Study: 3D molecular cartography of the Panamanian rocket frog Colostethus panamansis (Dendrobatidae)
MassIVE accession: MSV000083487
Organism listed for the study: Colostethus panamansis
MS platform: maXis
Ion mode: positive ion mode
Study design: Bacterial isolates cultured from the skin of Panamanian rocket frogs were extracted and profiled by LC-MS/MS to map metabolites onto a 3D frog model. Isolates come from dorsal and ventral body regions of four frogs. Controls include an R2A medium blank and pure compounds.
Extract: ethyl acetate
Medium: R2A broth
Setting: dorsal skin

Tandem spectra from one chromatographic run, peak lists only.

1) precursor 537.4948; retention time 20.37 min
strong (>30%): 282.2782
medium (5-30%): 300.3091 299.3036 283.2886 281.2914 216.9232
weak (<5%): 535.2925 237.1101 208.8917 109.0998

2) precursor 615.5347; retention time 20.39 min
strong (>30%): 613.5693 613.4567 612.3799 427.2166 274.1451 243.1684 216.9254 181.0815 140.0649 136.0977

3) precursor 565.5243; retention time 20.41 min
strong (>30%): 310.3100 282.2781
medium (5-30%): 327.3379 311.3117 309.3244 299.3044 284.2829 283.2814 281.2955
weak (<5%): 158.9610

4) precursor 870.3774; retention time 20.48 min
strong (>30%): 728.3593 727.8685 727.3670 720.3433 301.1664 217.1086 213.1119 199.0984 129.0546 111.0448

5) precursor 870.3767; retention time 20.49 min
strong (>30%): 762.3808 727.8809 727.3668 287.1425 217.1038 213.1081 199.0935 185.0752 129.0530 111.0435

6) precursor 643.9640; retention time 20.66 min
strong (>30%): 622.0272 602.0256 588.9900 550.8328 532.7098 408.8419 387.3708 373.7015 300.8650 154.0138

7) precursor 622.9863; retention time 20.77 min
strong (>30%): 540.0058 477.9883
medium (5-30%): 558.0168 475.9924 455.9857 415.9719 413.9774 393.9697 351.9561 331.9542

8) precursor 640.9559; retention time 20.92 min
strong (>30%): 622.0366 602.0214 562.0196 442.7972 403.9280 131.0842
medium (5-30%): 581.9649 491.3191 373.9335 173.1250

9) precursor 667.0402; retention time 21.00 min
strong (>30%): 622.0297
medium (5-30%): 623.0402 602.0276 539.9973
weak (<5%): 639.4736 621.9703 476.0010 175.0323
